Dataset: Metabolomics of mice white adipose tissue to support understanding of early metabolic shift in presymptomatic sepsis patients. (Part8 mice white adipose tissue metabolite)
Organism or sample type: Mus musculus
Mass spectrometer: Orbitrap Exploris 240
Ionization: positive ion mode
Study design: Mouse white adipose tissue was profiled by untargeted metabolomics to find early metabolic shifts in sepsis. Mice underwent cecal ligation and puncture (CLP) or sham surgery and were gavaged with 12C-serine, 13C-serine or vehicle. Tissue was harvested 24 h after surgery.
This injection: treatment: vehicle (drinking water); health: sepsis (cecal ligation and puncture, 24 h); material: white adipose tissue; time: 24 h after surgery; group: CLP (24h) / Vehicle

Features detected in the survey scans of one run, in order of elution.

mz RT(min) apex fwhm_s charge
167.107 6.36 4.8e5 4 1
156.138 6.36 4.6e5 3 -
252.166 6.36 3.7e5 3 2
225.110 6.36 2.9e5 5 -
418.265 6.36 2.7e5 3 1
185.117 6.36 2.4e5 4 -
85.065 6.36 1.9e5 8 -
172.133 6.36 1.8e5 5 -
83.049 6.36 8.4e4 5 -
405.524 6.36 7.2e4 8 -
112.112 6.36 6.9e4 3 -
175.090 6.36 6.7e4 30 -
503.325 6.37 4.7e5 3 1
703.769 6.37 8.4e4 3 -
703.894 6.37 8.1e4 3 -
287.081 6.37 7.3e4 3 -
253.164 6.38 5.7e5 4 -
416.212 6.38 3.9e5 3 -
188.152 6.38 3.9e5 2 -
102.091 6.38 2.1e5 6 -
333.155 6.38 9.2e4 3 -
128.131 6.38 8.8e4 3 -
395.750 6.40 1.6e5 3 -
181.086 6.40 1.0e5 4 -
283.213 6.40 9.5e4 3 -
199.097 6.40 8.6e4 14 -
180.102 6.41 3.7e5 3 -
419.775 6.41 2.7e5 3 2
120.081 6.41 1.2e5 3 -
149.074 6.42 6.0e5 3 -
301.119 6.42 4.0e5 3 -
261.127 6.42 3.9e5 3 -
279.136 6.42 2.4e5 4 -
278.233 6.42 1.5e5 4 -
115.075 6.43 2.5e5 10 -
741.700 6.43 1.7e5 3 3
350.207 6.43 1.4e5 3 -
211.144 6.43 1.0e5 5 -
857.669 6.43 9.4e4 3 -
857.468 6.43 8.5e4 3 -
207.123 6.43 7.0e4 3 -
858.072 6.43 6.6e4 5 -
129.055 6.44 5.1e5 3 -
101.060 6.44 3.6e5 3 -
358.222 6.44 3.5e5 3 -
374.239 6.44 1.9e5 3 -
105.033 6.44 1.4e5 3 -
180.066 6.44 1.2e5 3 -
736.408 6.44 1.0e5 3 -
259.117 6.44 7.4e4 2 -
430.209 6.44 7.0e4 3 -
81.070 6.45 4.9e5 3 -
127.075 6.45 3.5e5 3 -
202.180 6.45 3.4e5 3 -
295.165 6.45 2.0e5 3 -
109.065 6.45 1.7e5 4 -
512.634 6.45 1.6e5 3 -
122.060 6.45 9.9e4 3 -
216.123 6.45 9.3e4 3 -
104.071 6.46 4.4e5 3 -
253.164 6.46 3.7e5 3 -
156.102 6.46 3.3e5 3 -
270.191 6.46 2.1e5 2 -
462.291 6.46 1.4e5 3 -
174.112 6.46 1.2e5 3 -
121.065 6.46 1.1e5 3 -
188.128 6.46 1.1e5 3 -
298.097 6.46 1.1e5 3 -
202.107 6.46 1.1e5 3 -
159.102 6.46 9.2e4 6 -
583.377 6.47 5.7e5 6 2
389.588 6.47 2.8e5 5 3
488.272 6.47 2.0e5 3 -
421.256 6.47 1.4e5 3 -
736.704 6.47 9.6e4 2 -
657.685 6.47 8.7e4 3 -
668.667 6.47 8.2e4 3 -
243.122 6.47 7.1e4 9 -
573.817 6.49 4.2e5 3 2
450.761 6.49 3.6e5 3 -
460.239 6.49 3.1e5 3 -
328.197 6.49 2.2e5 3 -
245.186 6.49 2.2e5 3 -
222.149 6.49 1.4e5 5 -
658.357 6.49 1.1e5 3 -
197.128 6.49 9.2e4 3 -
430.244 6.50 7.4e5 3 1
158.118 6.50 1.6e5 7 -
258.170 6.50 1.1e5 3 -
746.373 6.50 8.9e4 3 3
218.139 6.50 8.3e4 5 -
163.096 6.51 1.9e5 3 -
263.142 6.51 1.8e5 3 -
179.128 6.51 1.3e5 6 -
71.049 6.51 1.2e5 3 -
200.128 6.51 8.4e4 20 -
414.249 6.52 3.5e5 4 -
191.128 6.52 1.1e5 6 -
665.290 6.52 9.2e4 3 -
174.149 6.53 7.5e5 3 -
